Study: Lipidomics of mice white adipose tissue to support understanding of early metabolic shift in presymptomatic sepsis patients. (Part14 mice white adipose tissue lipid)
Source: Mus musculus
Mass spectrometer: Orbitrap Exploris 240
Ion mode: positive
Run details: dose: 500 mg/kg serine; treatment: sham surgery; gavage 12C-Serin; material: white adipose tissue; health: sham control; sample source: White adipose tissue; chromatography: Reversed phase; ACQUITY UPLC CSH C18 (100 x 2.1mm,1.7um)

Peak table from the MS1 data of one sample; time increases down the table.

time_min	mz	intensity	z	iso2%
14.57	912.766	5.3e5	-	-
14.57	1360.311	3.8e5	1	-
14.57	1296.286	3.2e5	-	-
14.57	1215.385	2.7e5	-	-
14.57	1294.285	2.3e5	1	-
14.57	865.688	2.3e5	-	-
14.57	1312.300	1.6e5	-	-
14.59	890.319	1.5e6	1	73
14.59	1230.406	9.8e5	1	94
14.59	1216.402	9.4e5	1	-
14.59	1229.400	7.0e5	-	-
14.59	919.734	4.5e5	1	-
14.59	860.733	3.1e5	-	-
14.59	887.753	3.1e5	-	-
14.59	935.711	2.6e5	-	-
14.59	703.215	2.6e5	-	-
14.59	845.280	2.2e5	1	-
14.59	844.277	2.2e5	-	-
14.59	624.630	1.9e5	-	-
14.59	694.520	1.8e5	-	-
14.59	936.568	1.8e5	-	-
14.59	908.553	1.6e5	-	-
14.60	1356.321	6.4e5	1	105
14.60	203.086	5.2e5	-	-
14.60	891.703	3.8e5	1	-
14.60	804.490	2.7e5	-	-
14.60	866.693	2.4e5	-	-
14.60	847.615	1.9e5	-	-
14.60	543.340	1.7e5	-	-
14.60	662.498	1.6e5	-	-
14.60	839.622	1.5e5	-	-
14.61	736.643	1.9e6	1	-
14.61	750.661	1.9e6	1	17
14.61	1354.334	2.2e5	1	-
14.61	1235.325	1.8e5	-	-
14.62	1204.314	1.6e6	-	-
14.62	1262.366	1.5e6	1	78
14.62	790.692	1.3e6	1	20
14.62	776.676	6.7e5	1	-
14.62	762.660	5.7e5	1	-
14.62	1260.376	5.3e5	1	-
14.62	1131.333	3.0e5	1	-
14.62	832.279	3.0e5	-	-
14.62	940.796	2.6e5	1	-
14.62	1248.338	2.2e5	1	-
14.62	1130.330	1.9e5	-	-
14.63	739.585	1.4e6	1	11
14.63	755.559	9.6e5	1	20
14.64	1084.344	2.2e5	-	-
14.64	1086.343	2.1e5	1	-
14.64	1040.245	1.5e5	-	-
14.65	636.629	1.0e6	1	-
14.65	658.611	6.2e5	1	-
14.65	709.718	3.2e5	1	-
14.65	618.619	3.2e5	-	-
14.65	278.893	1.8e5	-	-
14.65	658.510	1.6e5	-	-
14.65	596.223	1.6e5	1	-
14.65	668.656	1.5e5	-	-
14.66	1056.277	8.6e5	1	92
14.66	760.645	6.5e5	1	-
14.66	1483.428	5.8e5	-	-
14.66	781.578	3.7e5	1	-
14.66	556.442	3.1e5	1	-
14.66	1408.370	3.1e5	-	-
14.66	226.952	2.6e5	-	-
14.66	1431.371	1.9e5	-	-
14.66	716.522	1.7e5	-	-
14.66	778.586	1.6e5	3	-
14.66	766.605	1.6e5	-	-
14.66	816.707	1.6e5	-	-
14.66	774.566	1.5e5	-	-
14.66	487.393	1.5e5	-	-
14.67	1484.437	1.8e6	1	-
14.67	1443.165	9.2e5	1	83
14.67	1443.640	7.6e5	1	-
14.67	1443.592	6.4e5	1	-
14.67	1442.165	6.2e5	-	-
14.67	1443.218	5.8e5	1	-
14.67	1446.636	5.2e5	-	-
14.67	1463.327	4.9e5	1	-
14.67	1469.424	4.5e5	-	-
14.67	1446.208	4.3e5	-	-
14.67	299.062	3.9e5	-	-
14.67	1410.361	3.7e5	-	-
14.67	1444.096	3.1e5	2	-
14.67	1412.376	3.0e5	-	-
14.67	802.693	2.8e5	-	-
14.67	1428.379	2.6e5	1	-
14.67	359.029	2.5e5	-	-
14.67	878.743	2.3e5	-	-
14.67	1458.417	2.2e5	-	-
14.67	765.601	2.0e5	-	-
14.67	768.671	1.7e5	-	-
14.67	832.240	1.7e5	-	-
14.67	740.221	1.6e5	-	-
14.67	629.195	1.6e5	-	-
14.68	910.754	4.9e5	1	-
14.68	746.630	3.8e5	-	-
14.68	915.706	3.5e5	1	-
14.68	759.567	2.1e5	-	-
14.68	879.746	2.1e5	1	-
14.68	331.248	1.7e5	-	-
14.68	686.440	1.6e5	-	-
14.68	620.633	1.6e5	-	-
14.68	927.688	1.6e5	-	-
14.68	1298.363	1.6e5	-	-
14.69	1417.278	8.8e5	1	87
14.69	1416.276	6.0e5	-	-
14.69	966.810	3.1e5	1	-
14.69	1221.346	2.9e5	-	-
14.69	1220.344	2.3e5	-	-
14.69	1223.345	1.9e5	-	-
14.69	1074.307	1.7e5	-	-
14.69	776.233	1.6e5	-	-
14.72	772.645	1.9e5	-	-
14.73	1359.311	4.7e5	-	-
14.73	1416.375	1.8e5	1	-
14.73	828.708	1.7e5	1	-
14.74	904.758	1.1e6	1	24
14.74	1413.373	3.8e5	1	-
14.74	925.689	3.3e5	1	-
14.74	1200.411	3.1e5	1	95
14.74	997.310	2.9e5	1	-
14.74	996.309	2.9e5	-	-
14.74	1187.375	1.9e5	-	-
14.75	909.715	6.7e5	1	-
14.75	966.263	4.9e5	1	90
14.75	791.619	2.3e5	-	-
14.75	946.802	2.3e5	1	-
14.75	883.680	1.7e5	-	-
14.75	670.598	1.7e5	-	-
14.76	935.732	1.8e6	1	23
14.76	684.650	1.3e6	1	-
14.76	670.634	8.1e5	1	-
14.76	972.821	7.6e5	1	22
14.76	862.749	5.2e5	1	-
14.76	715.546	5.2e5	1	37
14.76	786.660	4.6e5	1	-
14.76	867.704	4.4e5	1	-
14.76	846.293	4.3e5	1	69
14.76	1373.382	3.4e5	-	-
14.76	732.541	2.3e5	1	-
14.76	667.690	1.8e5	-	-
14.76	842.727	1.6e5	-	-
14.76	668.619	1.6e5	-	-
14.77	607.566	1.7e6	1	-
14.77	986.838	9.7e5	1	26
14.77	341.305	9.0e5	1	-
14.77	951.705	8.3e5	1	35
14.77	696.614	7.1e5	1	21
14.77	698.666	5.5e5	1	-
14.77	958.805	5.4e5	1	-
14.77	1473.336	5.0e5	1	95
14.77	625.577	4.9e5	1	-
14.77	752.677	4.7e5	1	-
14.77	1472.336	3.1e5	-	-
14.77	701.569	2.9e5	1	-
14.77	705.517	2.6e5	-	-
14.77	1288.104	2.5e5	1	-
14.77	968.828	1.9e5	1	-
14.77	720.538	1.8e5	-	-
14.77	777.516	1.8e5	-	-
14.77	918.725	1.7e5	-	-
14.77	940.799	1.6e5	-	-
14.78	970.843	2.4e5	-	-
14.78	956.829	1.5e5	-	-
14.79	722.629	4.1e5	1	-
14.79	944.827	3.9e5	1	-
14.79	778.692	2.1e5	-	-
14.79	727.585	2.0e5	1	-
14.80	893.720	7.9e5	1	-
14.82	888.765	9.8e5	1	-
14.83	1208.292	1.9e6	1	44
14.83	1235.322	1.6e5	1	-
14.83	619.527	1.6e5	-	-
14.84	1304.422	9.1e5	1	89
14.84	914.782	7.7e5	1	-
14.84	1368.184	7.2e5	1	-
14.84	1290.420	6.6e5	1	110
14.84	1425.246	5.2e5	1	91
14.84	919.736	5.2e5	1	-
14.84	1303.419	4.2e5	-	-
14.84	1424.246	3.7e5	-	-
14.84	1160.184	3.4e5	1	57
14.84	1263.586	2.9e5	1	64
14.84	1249.234	2.7e5	1	-
14.84	1159.184	2.7e5	-	-
14.84	908.790	2.6e5	1	-
14.84	802.389	2.4e5	-	-
14.84	1289.404	2.4e5	-	-
14.85	1327.320	5.4e5	-	-
14.85	1428.350	1.8e5	1	-
14.85	1295.287	1.7e5	1	-
14.85	1311.304	1.6e5	-	-
14.85	701.525	1.5e5	-	-
14.86	1458.231	1.3e6	1	-
14.87	1278.332	9.2e5	1	-
14.88	890.780	1.1e6	1	-
14.88	1335.396	4.0e5	-	-
14.88	1036.341	3.3e5	1	81
14.88	1334.396	3.0e5	-	-
14.88	932.831	1.6e5	1	-
14.89	650.645	1.1e6	1	13
14.89	672.627	7.2e5	1	-
14.89	921.751	6.0e5	1	-
14.89	723.734	3.8e5	1	-
14.89	1415.372	2.5e5	-	-
14.89	937.724	2.5e5	-	-
14.89	935.713	1.6e5	-	-
14.90	916.797	1.1e6	1	-
14.90	632.634	3.0e5	1	-
14.90	972.859	2.2e5	-	-
14.90	958.845	1.9e5	-	-
14.91	964.338	9.0e5	1	94
14.91	1159.362	1.9e5	-	-
14.91	838.748	1.7e5	-	-
14.94	738.549	1.2e6	1	17
14.94	732.617	1.2e6	1	13
14.94	1364.279	8.1e5	1	-
14.94	800.716	7.2e5	1	14
14.94	786.701	5.0e5	1	-
14.94	753.546	4.3e5	1	-
14.94	757.648	3.7e5	-	-
14.94	1420.166	2.2e5	1	-
14.96	684.614	6.0e5	1	-
14.96	1146.327	6.0e5	1	96
14.96	740.676	2.5e5	1	-
14.96	689.570	2.5e5	1	-
14.96	1203.390	1.7e5	-	-
14.97	710.630	1.4e6	1	18
14.97	1398.266	7.8e5	1	-
14.97	715.585	6.1e5	1	-
14.97	864.764	4.5e5	-	-
14.97	1455.330	4.2e5	1	82
14.97	870.723	2.2e5	-	-
14.97	1339.301	2.0e5	1	-
14.97	920.825	1.7e5	1	-
14.97	907.679	1.6e5	-	-
14.98	766.692	6.2e5	1	-
14.98	886.750	4.7e5	1	-
14.98	942.812	4.2e5	1	-
14.98	1403.264	4.0e5	1	27
14.98	946.842	3.9e5	1	-
14.98	752.678	3.3e5	1	-
14.98	731.561	3.1e5	-	-
14.98	891.704	2.8e5	1	-
14.98	1274.429	2.1e5	1	-
14.99	895.736	7.9e5	1	-
14.99	1443.401	5.7e5	1	-
14.99	1446.401	3.4e5	-	-
14.99	1454.329	2.8e5	-	-
14.99	911.712	2.7e5	1	-
15.00	736.645	1.5e6	1	20
15.00	741.600	6.3e5	1	-
15.00	792.708	5.7e5	1	19
15.00	921.751	4.6e5	-	-
15.00	912.767	4.5e5	1	-
15.00	968.828	4.0e5	1	-
15.00	917.720	3.6e5	1	-
15.00	778.692	3.1e5	1	-
15.00	757.576	3.0e5	1	-
15.00	933.696	1.8e5	1	-
15.01	1402.264	6.3e5	-	-
15.03	620.707	9.3e5	1	-
15.03	762.661	8.1e5	1	-
15.03	767.616	3.8e5	1	-
15.03	818.722	2.9e5	1	-
15.03	911.721	2.7e5	-	-
15.03	783.591	2.3e5	1	-
15.04	1082.383	1.6e6	1	107
15.04	906.774	4.1e5	1	-
15.04	1040.282	3.6e5	1	94
15.04	953.769	1.8e5	2	-
15.04	804.708	1.7e5	-	-
15.04	852.708	1.5e5	-	-
15.05	937.747	3.5e5	-	-
15.06	932.788	6.8e5	1	33
15.06	1298.346	2.6e5	1	44
15.06	1296.350	2.2e5	-	-
15.06	890.724	1.9e5	-	-
15.06	953.716	1.7e5	-	-
15.07	1378.443	4.9e5	1	100
15.07	1364.435	3.7e5	1	-
15.07	1377.440	2.5e5	-	-
15.07	750.556	2.1e5	-	-
15.07	850.251	1.6e5	-	-
15.08	788.677	1.7e6	1	18
15.08	793.631	6.5e5	1	17
15.08	812.654	5.7e5	1	19
15.08	809.606	4.7e5	1	26
15.08	1339.308	4.5e5	1	73
15.08	920.312	3.8e5	1	63
15.08	817.609	3.5e5	1	-
15.08	844.741	3.3e5	1	-
15.08	816.705	2.2e5	1	-
15.08	805.737	2.0e5	-	-
15.08	938.749	2.0e5	-	-
15.08	868.713	1.6e5	-	-
15.08	920.740	1.5e5	-	-
15.09	830.724	2.6e5	1	-
15.10	869.720	3.7e5	-	-
15.10	865.768	2.9e5	-	-
15.10	1297.347	2.2e5	-	-
15.10	1408.415	1.9e5	1	-
15.10	1395.368	1.7e5	1	72
15.11	1352.345	5.2e5	1	-
15.14	1248.249	5.9e5	1	-
15.15	757.649	2.1e5	-	-
15.16	1054.297	1.8e6	1	95
15.16	814.692	9.4e5	1	-
15.16	819.648	4.8e5	1	17
15.16	835.621	4.3e5	1	25
15.16	870.757	3.2e5	1	-
15.16	1110.360	2.7e5	1	106
15.16	856.741	1.9e5	1	-
15.18	892.794	4.4e5	-	-
15.19	1038.357	5.3e5	1	86
15.19	918.810	4.5e5	1	-
15.19	990.273	1.9e5	2	-
15.19	948.857	1.9e5	-	-
15.20	1292.385	1.3e6	1	-
15.20	861.636	3.7e5	1	-
15.20	923.767	2.1e5	-	-
15.20	882.756	1.7e5	1	-
15.20	750.660	1.6e5	1	-
15.20	1348.448	1.6e5	1	108
15.21	840.708	8.5e5	1	24
15.21	845.664	4.4e5	1	21
15.21	1467.006	4.1e5	1	52
15.21	675.591	3.2e5	1	-
15.21	896.773	2.4e5	-	-
15.21	670.635	2.3e5	1	-
15.23	776.677	2.0e5	1	-
15.23	936.821	1.6e5	-	-
15.25	841.246	4.3e5	2	-
15.25	916.740	2.0e5	1	-
15.26	802.691	2.0e5	1	-
15.27	1466.492	1.8e6	1	-
15.27	1438.456	3.6e5	1	-
15.27	871.737	2.4e5	1	-
15.27	906.851	2.1e5	1	-
15.28	1452.460	5.3e5	1	-
15.28	1451.456	3.4e5	-	-
15.28	897.751	3.3e5	1	18
15.28	893.796	2.4e5	1	-
15.29	1156.402	1.4e6	1	101
15.29	871.679	1.1e6	1	16
15.29	887.653	9.2e5	1	24
15.29	922.787	6.4e5	1	-
15.29	908.772	3.9e5	1	-
15.29	828.708	3.1e5	1	21
15.29	849.636	1.6e5	-	-
15.29	884.768	1.5e5	1	-
15.30	1115.300	2.1e5	1	64
15.30	1114.299	1.8e5	-	-
15.32	717.600	2.4e5	1	-
15.33	712.645	4.1e5	1	-
15.33	1427.371	3.5e5	1	100
15.33	1426.370	2.3e5	-	-
15.33	768.708	2.1e5	1	-
15.34	913.669	1.8e6	1	27
15.34	948.802	1.7e6	1	26
15.34	934.787	9.4e5	1	-
15.34	920.770	7.5e5	1	-
15.34	859.679	4.0e5	1	-
15.35	854.723	7.7e5	1	21
15.35	910.786	3.6e5	1	-
15.35	875.653	3.5e5	1	26
15.35	738.660	3.2e5	1	-
15.35	1027.282	1.8e5	2	-
15.35	906.181	1.7e5	2	-
15.35	794.722	1.6e5	1	-
15.36	994.330	2.2e5	1	85
15.36	604.456	1.6e5	3	-
15.37	942.754	2.7e5	1	-
15.38	769.632	7.0e5	1	17
15.38	820.738	5.9e5	1	-
15.38	785.607	3.2e5	1	-
15.39	764.677	1.3e6	1	16
15.39	806.724	2.3e5	1	-
15.40	795.648	9.7e5	1	18
15.40	1366.403	7.0e5	1	-
15.40	811.622	6.6e5	1	20
15.40	846.754	5.8e5	1	20
15.40	832.740	3.6e5	1	22
15.40	764.589	3.1e5	2	-
15.42	878.256	1.2e6	2	-
15.42	1128.316	1.2e6	1	-
15.42	1184.378	2.3e5	1	96
15.44	1112.376	3.3e5	1	102
15.44	922.787	1.8e5	-	-
15.46	837.637	1.7e6	1	21
15.46	872.770	1.5e6	1	-
15.46	858.756	8.9e5	1	-
15.46	648.739	8.8e5	1	12
15.46	680.692	1.7e5	-	-
15.47	623.002	4.3e5	2	-
15.47	845.739	4.2e5	-	-
15.47	1244.997	1.5e5	1	-
